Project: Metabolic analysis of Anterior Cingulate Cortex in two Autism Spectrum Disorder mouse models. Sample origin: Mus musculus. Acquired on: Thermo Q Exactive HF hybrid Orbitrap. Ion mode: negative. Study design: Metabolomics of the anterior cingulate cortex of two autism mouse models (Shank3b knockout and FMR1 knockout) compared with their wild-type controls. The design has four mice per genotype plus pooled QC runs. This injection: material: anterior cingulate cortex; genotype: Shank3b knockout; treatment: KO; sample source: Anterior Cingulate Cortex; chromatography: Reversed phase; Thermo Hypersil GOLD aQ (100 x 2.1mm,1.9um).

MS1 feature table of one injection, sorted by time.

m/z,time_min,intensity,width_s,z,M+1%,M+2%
235.906,7.78,1.7e5,3,-,-,-
234.908,7.78,9.9e4,3,-,-,-
234.989,7.78,9.7e4,6,-,-,-
1183.785,7.78,1.0e5,4,-,-,-
1184.036,7.78,1.0e5,5,-,-,-
121.030,7.79,8.2e5,4,-,-,-
100.934,7.80,8.0e5,2,-,-,-
236.043,7.82,1.5e5,5,-,-,-
115.899,7.83,1.6e5,6,-,-,-
234.990,7.83,9.6e4,6,-,-,-
236.036,7.84,1.4e5,4,-,-,-
116.907,7.86,1.5e5,5,-,-,-
116.952,7.87,1.7e5,6,-,-,-
235.910,7.88,1.9e5,8,-,-,-
116.906,7.88,1.7e5,2,-,-,-
234.912,7.88,1.2e5,8,-,-,-
236.043,7.90,1.6e5,2,-,-,-
100.934,7.92,7.4e5,2,-,-,-
599.288,7.93,2.0e5,4,2,61,-
235.906,7.94,1.7e5,5,-,-,-
234.909,7.94,1.0e5,5,-,-,-
235.909,7.96,1.9e5,8,-,-,-
121.030,7.97,6.9e5,225,-,-,-
100.934,7.97,8.2e5,3,-,-,-
115.923,7.98,1.5e5,5,-,-,-
115.916,7.99,1.0e5,11,-,-,-
236.036,7.99,1.5e5,3,-,-,-
200.130,7.99,1.4e5,4,-,-,-
160.939,7.99,1.8e5,3,-,-,-
115.900,8.00,1.6e5,5,-,-,-
235.044,8.00,1.1e5,8,-,-,-
235.905,8.02,1.4e5,2,-,-,-
234.912,8.02,1.2e5,8,-,-,-
116.907,8.03,1.5e5,3,-,-,-
236.093,8.07,2.0e5,4,1,15,-
235.040,8.07,1.3e5,7,-,-,-
235.987,8.07,1.5e5,5,1,17,-
235.907,8.09,1.9e5,5,-,-,-
115.898,8.09,1.9e5,14,-,-,-
234.909,8.09,1.1e5,5,-,-,-
134.048,8.11,1.2e5,6,-,-,-
236.043,8.13,1.8e5,8,-,-,-
115.944,8.13,2.0e5,11,-,-,-
116.907,8.13,1.4e5,1,-,-,-
145.087,8.14,1.2e5,9,-,-,-
235.909,8.14,1.9e5,6,-,-,-
234.912,8.14,1.1e5,6,-,-,-
235.041,8.16,1.3e5,4,-,-,-
168.104,8.17,1.2e5,4,-,-,-
235.913,8.17,9.6e4,4,-,-,-
115.899,8.19,1.9e5,6,-,-,-
115.916,8.19,1.0e5,7,-,-,-
100.934,8.20,9.2e5,15,-,-,-
115.077,8.20,5.8e5,8,1,7,-
255.089,8.23,3.1e5,5,1,14,-
115.943,8.23,1.9e5,3,-,-,-
375.132,8.23,2.2e5,5,1,21,-
115.898,8.24,1.8e5,4,-,-,-
115.923,8.25,1.8e5,1,-,-,-
235.912,8.25,1.6e5,2,-,-,-
116.931,8.25,1.6e5,2,-,-,-
116.907,8.25,1.2e5,2,-,-,-
115.899,8.26,1.9e5,2,-,-,-
115.917,8.27,1.1e5,5,-,-,-
235.907,8.27,1.9e5,7,-,-,-
564.285,8.27,1.1e5,4,1,30,-
115.943,8.28,2.0e5,4,-,-,-
116.951,8.28,1.7e5,7,-,-,-
235.040,8.29,1.3e5,7,-,-,-
115.923,8.29,1.4e5,3,-,-,-
1243.820,8.29,1.0e5,5,-,-,-
1244.321,8.30,3.1e5,4,1,29,-
1244.071,8.30,2.4e5,3,2,127,-
151.041,8.30,9.8e4,40,-,-,-
1244.823,8.31,2.4e5,4,-,-,-
235.909,8.31,1.9e5,8,-,-,-
116.933,8.31,1.3e5,10,-,-,-
115.898,8.32,2.0e5,4,1,12,-
116.906,8.32,1.7e5,17,-,-,-
234.910,8.32,1.2e5,24,-,-,-
115.916,8.33,9.6e4,7,-,-,-
160.939,8.34,1.9e5,14,-,-,-
115.942,8.34,1.4e5,1,-,-,-
115.944,8.34,2.0e5,4,-,-,-
241.218,8.34,1.3e5,655,-,-,-
116.953,8.35,1.6e5,4,-,-,-
116.907,8.35,1.4e5,3,-,-,-
115.899,8.36,2.0e5,3,-,-,-
236.043,8.36,1.5e5,6,-,-,-
115.923,8.37,1.8e5,2,-,-,-
116.933,8.37,1.3e5,8,-,-,-
236.037,8.38,1.5e5,4,-,-,-
235.039,8.38,1.2e5,3,-,-,-
115.943,8.38,1.9e5,3,-,-,-
159.103,8.39,1.1e5,7,-,-,-
235.906,8.43,1.7e5,2,-,-,-
235.985,8.44,1.2e5,15,-,-,-
235.911,8.44,1.7e5,3,-,-,-
234.914,8.44,1.0e5,5,-,-,-
115.916,8.45,1.1e5,5,-,-,-
236.040,8.46,2.0e5,13,-,-,-
115.943,8.47,1.9e5,4,-,-,-
235.039,8.47,1.2e5,2,-,-,-
235.042,8.48,1.3e5,13,-,-,-
115.944,8.50,2.2e5,7,-,-,-
116.952,8.50,1.7e5,7,-,-,-
115.899,8.51,2.3e5,5,-,-,-
116.907,8.53,1.7e5,6,-,-,-
115.923,8.53,2.1e5,2,-,-,-
116.931,8.53,1.5e5,2,-,-,-
236.044,8.55,1.1e5,5,-,-,-
183.103,8.56,9.7e4,9,-,-,-
236.037,8.60,1.8e5,10,-,-,-
115.916,8.61,1.1e5,10,-,-,-
173.119,8.62,2.3e5,5,1,10,-
235.912,8.63,1.6e5,7,-,-,-
236.042,8.63,1.5e5,2,-,-,-
235.040,8.63,1.3e5,9,-,-,-
115.944,8.64,2.2e5,4,-,-,-
383.942,8.64,1.8e5,318,-,-,-
115.899,8.65,2.2e5,2,-,-,-
234.989,8.66,1.0e5,7,-,-,-
116.952,8.67,1.7e5,4,-,-,-
236.043,8.68,1.6e5,1,-,-,-
215.129,8.69,2.9e5,5,1,14,-
214.875,8.70,1.0e5,157,-,-,-
225.008,8.71,2.1e5,4,-,-,-
235.908,8.71,1.9e5,42,-,-,-
115.917,8.71,1.1e5,5,-,-,-
792.019,8.75,1.1e5,4,3,131,-
115.916,8.76,1.3e5,11,-,-,-
200.174,8.76,1.2e5,483,-,-,-
236.038,8.78,1.9e5,3,-,-,-
997.169,8.80,1.1e5,5,3,151,-
236.037,8.81,1.5e5,3,1,26,-
112.052,8.82,6.0e5,528,-,-,-
115.916,8.82,1.1e5,4,-,-,-
115.943,8.83,2.3e5,6,-,-,-
115.900,8.83,1.6e5,2,-,-,-
235.913,8.83,1.2e5,2,-,-,-
116.907,8.83,1.1e5,2,-,-,-
115.923,8.83,2.2e5,1,-,-,-
160.939,8.83,1.9e5,2,-,-,-
235.988,8.83,1.4e5,16,-,-,-
115.945,8.85,2.1e5,2,-,-,-
236.043,8.85,1.6e5,2,-,-,-
116.953,8.85,1.5e5,2,-,-,-
115.916,8.89,1.3e5,5,-,-,-
115.898,8.90,2.8e5,7,-,-,-
237.978,8.90,1.3e5,106,-,-,-
115.943,8.91,2.9e5,4,-,-,-
1245.615,8.92,1.8e5,5,-,-,-
234.911,8.92,1.1e5,13,-,-,-
707.922,8.92,3.1e5,5,-,-,-
708.066,8.92,3.0e5,5,-,-,-
991.093,8.92,2.1e5,5,-,-,-
201.860,8.93,9.5e5,300,-,-,-
991.694,8.93,8.4e5,4,-,-,-
991.494,8.93,8.0e5,5,1,18,-
1253.598,8.93,4.9e5,5,-,-,-
992.095,8.93,4.2e5,4,-,-,-
1253.348,8.93,2.7e5,5,-,-,-
825.910,8.93,2.3e5,4,3,139,-
137.765,8.93,2.2e5,5,-,-,-
137.709,8.93,1.8e5,5,-,-,-
288.219,8.93,1.6e5,5,-,-,-
825.744,8.93,1.5e5,3,3,216,-
991.294,8.93,7.4e5,4,1,29,-
1253.849,8.93,6.6e5,5,1,27,-
1254.350,8.93,4.7e5,4,-,-,-
137.737,8.93,2.6e5,5,-,-,-
707.779,8.93,2.6e5,4,-,-,-
1245.365,8.93,2.5e5,4,-,-,-
137.793,8.93,1.6e5,5,-,-,-
708.352,8.93,1.6e5,4,-,-,-
1245.864,8.93,1.3e5,5,-,-,-
264.910,8.93,1.2e5,18,-,-,-
278.925,8.93,1.2e5,11,-,-,-
1255.102,8.93,1.1e5,7,-,-,-
137.821,8.93,1.0e5,5,-,-,-
991.895,8.94,6.6e5,4,-,-,-
198.865,8.94,4.5e5,292,-,-,-
1245.114,8.94,2.3e5,5,-,-,-
708.209,8.94,2.1e5,5,-,-,-
236.043,8.94,1.5e5,8,-,-,-
185.155,8.94,1.3e5,651,-,-,-
235.912,8.94,1.3e5,4,-,-,-
1254.601,8.95,3.4e5,5,-,-,-
115.944,8.95,2.7e5,3,-,-,-
126.930,8.95,1.3e5,18,-,-,-
1254.099,8.95,5.6e5,4,-,-,-
326.021,8.95,9.9e5,4,-,-,-
1244.862,8.95,2.4e5,4,-,-,-
234.971,8.95,1.5e5,3,-,-,-
121.066,8.95,1.4e5,4,-,-,-
325.024,8.96,6.9e5,4,-,-,-
115.899,8.96,2.7e5,4,-,-,-
202.858,8.96,2.5e5,290,-,-,-
327.019,8.96,1.9e5,4,-,-,-
707.636,8.96,1.1e5,6,-,-,-
230.870,8.96,8.6e5,310,-,-,-
248.986,8.96,2.6e5,4,-,-,-
1267.831,8.96,1.7e5,2,-,-,-
231.064,8.97,2.5e5,4,-,-,-
231.870,8.97,2.0e5,152,-,-,-
273.128,8.97,4.3e5,4,-,-,-
185.119,8.97,1.9e5,6,-,-,-
235.040,8.97,1.6e5,8,-,-,-
105.071,8.97,1.2e5,5,-,-,-
160.899,8.98,1.2e5,22,-,-,-
160.930,8.98,9.5e4,10,-,-,-
115.898,8.98,2.8e5,9,-,-,-
116.906,8.98,2.1e5,17,-,-,-
257.240,8.98,9.7e4,563,-,-,-
116.932,8.99,2.0e5,7,-,-,-
115.924,8.99,1.9e5,7,-,-,-
235.963,9.00,1.4e5,9,-,-,-
115.915,9.01,1.0e5,5,-,-,-
235.969,9.02,1.8e5,2,-,-,-
1185.600,9.03,4.8e5,5,1,25,-
1185.100,9.03,1.9e5,4,-,-,-
1186.102,9.03,3.0e5,5,-,-,-
115.925,9.03,2.1e5,10,-,-,-
325.094,9.03,1.5e5,5,-,-,-
116.933,9.03,1.4e5,6,-,-,-
1185.350,9.04,3.8e5,5,2,110,-
1153.585,9.04,1.4e5,6,-,-,-
115.943,9.06,2.2e5,3,-,-,-
115.916,9.06,1.2e5,7,-,-,-
115.900,9.07,2.2e5,4,-,-,-
160.939,9.07,2.4e5,2,-,-,-
235.988,9.08,1.2e5,3,-,-,-
138.020,9.10,5.2e5,6,1,7,-
236.041,9.11,1.7e5,10,-,-,-
116.952,9.11,1.7e5,5,-,-,-
115.898,9.13,2.2e5,2,-,-,-
115.942,9.13,1.7e5,3,-,-,-
235.906,9.13,1.5e5,2,-,-,-
236.036,9.13,1.2e5,3,-,-,-
462.193,9.14,1.1e5,6,-,-,-
1335.612,9.14,1.0e5,5,-,-,-
214.145,9.14,4.3e5,4,-,-,-
1334.861,9.15,1.5e5,6,2,89,-
1334.611,9.15,1.3e5,4,2,145,-
115.916,9.15,1.1e5,13,-,-,-
235.042,9.16,1.3e5,8,-,-,-
235.988,9.18,1.3e5,4,-,-,-
115.926,9.18,1.2e5,8,-,-,-
116.952,9.18,1.6e5,7,-,-,-
115.927,9.19,1.2e5,2,-,-,-
115.945,9.21,2.1e5,3,-,-,-
235.988,9.21,1.0e5,2,-,-,-
234.910,9.24,1.1e5,11,-,-,-
235.987,9.26,1.1e5,4,-,-,-
115.916,9.27,1.1e5,6,-,-,-
115.899,9.27,2.4e5,6,-,-,-
116.906,9.27,1.7e5,8,-,-,-
115.900,9.30,2.0e5,3,-,-,-
236.043,9.30,1.4e5,2,-,-,-
235.912,9.30,1.4e5,3,-,-,-
116.907,9.30,1.3e5,3,-,-,-
235.988,9.32,1.1e5,4,-,-,-
115.924,9.33,2.5e5,1,-,-,-
116.932,9.33,1.6e5,2,-,-,-
115.927,9.33,1.1e5,1,-,-,-
363.106,9.33,1.0e5,4,-,-,-
1183.602,9.34,1.6e5,4,-,-,-
116.951,9.34,1.5e5,4,-,-,-
1182.849,9.35,3.1e5,5,1,23,-
384.939,9.35,1.6e5,312,-,-,-
987.161,9.35,9.9e4,4,-,-,-
235.912,9.35,1.3e5,3,-,-,-
1183.350,9.36,2.0e5,5,-,-,-
116.907,9.36,1.4e5,4,-,-,-
949.145,9.36,1.0e5,5,-,-,-
144.046,9.36,3.0e5,6,-,-,-
1182.600,9.37,2.3e5,4,2,125,-
115.916,9.37,1.0e5,5,-,-,-
115.943,9.39,2.4e5,6,-,-,-
236.038,9.39,1.7e5,11,-,-,-
235.040,9.39,1.5e5,14,-,-,-
115.917,9.39,1.2e5,6,-,-,-
234.911,9.40,9.7e4,2,-,-,-
115.899,9.41,2.4e5,5,-,-,-
115.924,9.41,2.0e5,4,-,-,-
116.931,9.41,1.4e5,4,-,-,-
159.103,9.41,1.6e5,5,-,-,-
235.963,9.42,9.8e4,6,-,-,-
235.969,9.43,1.9e5,4,-,-,-
283.257,9.43,1.0e5,6,-,-,-
1232.628,9.44,7.1e5,4,2,133,-
1233.380,9.44,6.5e5,5,-,-,-
1232.879,9.44,9.6e5,5,1,25,-
1232.377,9.44,2.6e5,5,-,-,-
236.042,9.44,1.6e5,4,-,-,-
115.944,9.45,2.4e5,2,-,-,-
116.906,9.46,1.6e5,1,-,-,-
115.916,9.46,1.1e5,3,-,-,-
115.924,9.47,2.3e5,5,-,-,-
116.932,9.47,1.5e5,5,-,-,-
115.898,9.49,2.5e5,2,-,-,-
115.943,9.50,2.5e5,3,-,-,-
116.951,9.50,1.6e5,4,-,-,-
316.780,9.50,1.5e5,36,-,-,-
235.911,9.53,1.4e5,2,-,-,-
235.987,9.53,1.0e5,6,-,-,-
235.988,9.56,1.1e5,10,-,-,-
235.905,9.56,1.0e5,2,-,-,-
819.764,9.57,1.5e5,2,-,-,-
116.907,9.57,1.3e5,2,-,-,-
922.737,9.58,1.5e5,2,-,-,-
235.908,9.59,1.5e5,9,-,-,-
115.916,9.59,1.3e5,6,-,-,-
1054.312,9.59,1.1e5,2,-,-,-
115.944,9.59,2.9e5,5,-,-,-
819.836,9.59,1.9e5,11,-,-,-
962.767,9.59,1.2e5,5,-,-,-
922.315,9.59,1.0e5,3,3,260,-
819.282,9.59,1.0e5,3,-,-,-
851.407,9.60,1.7e5,11,-,-,-
790.770,9.60,1.5e5,3,-,-,-
1006.438,9.60,1.4e5,8,-,-,-
885.626,9.61,4.4e5,4,-,-,-
820.060,9.61,3.6e5,2,-,-,-
851.602,9.61,3.2e5,4,-,-,-
819.800,9.61,2.7e5,2,-,-,-
962.679,9.61,2.2e5,2,-,-,-
922.485,9.61,2.1e5,4,-,-,-
116.951,9.61,2.0e5,8,-,-,-
851.292,9.61,1.8e5,6,-,-,-
1006.805,9.61,9.6e4,2,-,-,-
885.546,9.61,2.8e5,5,-,-,-
790.665,9.61,1.8e5,5,-,-,-
922.694,9.61,1.7e5,2,-,-,-
962.593,9.62,2.2e5,3,-,-,-
790.558,9.62,1.7e5,3,-,-,-
819.875,9.62,2.5e5,6,-,-,-
962.549,9.62,2.0e5,3,-,-,-
887.980,9.62,1.9e5,3,-,-,-
851.717,9.62,1.6e5,4,-,-,-
1006.529,9.62,1.4e5,6,-,-,-
115.916,9.62,1.4e5,4,-,-,-
737.754,9.62,1.3e5,5,-,-,-
922.400,9.63,1.9e5,3,-,-,-
763.229,9.63,1.5e5,4,-,-,-
790.808,9.63,1.4e5,5,-,-,-
1107.381,9.63,1.3e5,3,-,-,-
763.125,9.63,1.2e5,4,-,-,-
208.922,9.63,1.2e5,16,-,-,-
885.704,9.63,3.1e5,5,-,-,-
851.446,9.63,3.1e5,5,-,-,-
819.986,9.63,3.0e5,2,-,-,-
885.383,9.63,2.4e5,6,-,-,-
1006.479,9.63,1.7e5,6,-,-,-
1006.390,9.63,1.5e5,2,-,-,-
921.941,9.63,1.2e5,3,-,-,-
886.021,9.63,1.2e5,3,-,-,-
763.434,9.63,1.1e5,4,-,-,-
819.393,9.63,1.0e5,4,-,-,-
851.523,9.64,5.5e5,1,-,-,-
851.638,9.64,3.2e5,2,-,-,-
885.464,9.64,2.8e5,4,3,93,-
851.564,9.64,2.7e5,3,-,-,-
819.912,9.64,2.5e5,3,-,-,-
922.441,9.64,2.4e5,4,-,-,-
763.261,9.64,2.2e5,4,-,-,-
790.629,9.64,2.0e5,7,-,-,-
962.809,9.64,2.0e5,5,-,-,-
1006.576,9.64,1.8e5,6,-,-,-
1006.347,9.64,1.2e5,4,-,-,-
821.945,9.64,1.2e5,2,-,-,-
887.742,9.64,1.2e5,2,-,-,-
1006.663,9.64,1.2e5,2,-,-,-
850.870,9.64,1.1e5,6,-,-,-
160.972,9.64,1.1e5,18,-,-,-
922.525,9.65,3.3e5,5,-,-,-
962.634,9.65,3.1e5,2,-,-,-
922.362,9.65,2.6e5,2,-,-,-
885.584,9.65,2.5e5,7,-,-,-
922.736,9.65,2.4e5,5,-,-,-
790.594,9.65,2.3e5,3,-,-,-
962.856,9.65,2.0e5,4,-,-,-
819.761,9.65,1.7e5,4,-,-,-
922.818,9.65,1.6e5,4,-,-,-
790.449,9.65,1.5e5,2,-,-,-
851.680,9.65,1.4e5,3,-,-,-
116.934,9.65,1.1e5,6,-,-,-
763.503,9.65,9.7e4,3,-,-,-
819.800,9.65,2.9e5,3,3,83,-
851.332,9.65,2.1e5,4,-,-,-
962.896,9.65,1.2e5,7,-,-,-
737.886,9.65,1.1e5,4,-,-,-
887.901,9.65,9.9e4,4,-,-,-
115.898,9.66,2.8e5,4,-,-,-
160.939,9.66,2.7e5,6,-,-,-
790.737,9.66,2.2e5,5,-,-,-
790.522,9.66,1.6e5,4,-,-,-
225.008,9.66,1.5e5,5,-,-,-
763.297,9.66,1.5e5,4,-,-,-
851.486,9.66,3.8e5,3,-,-,-
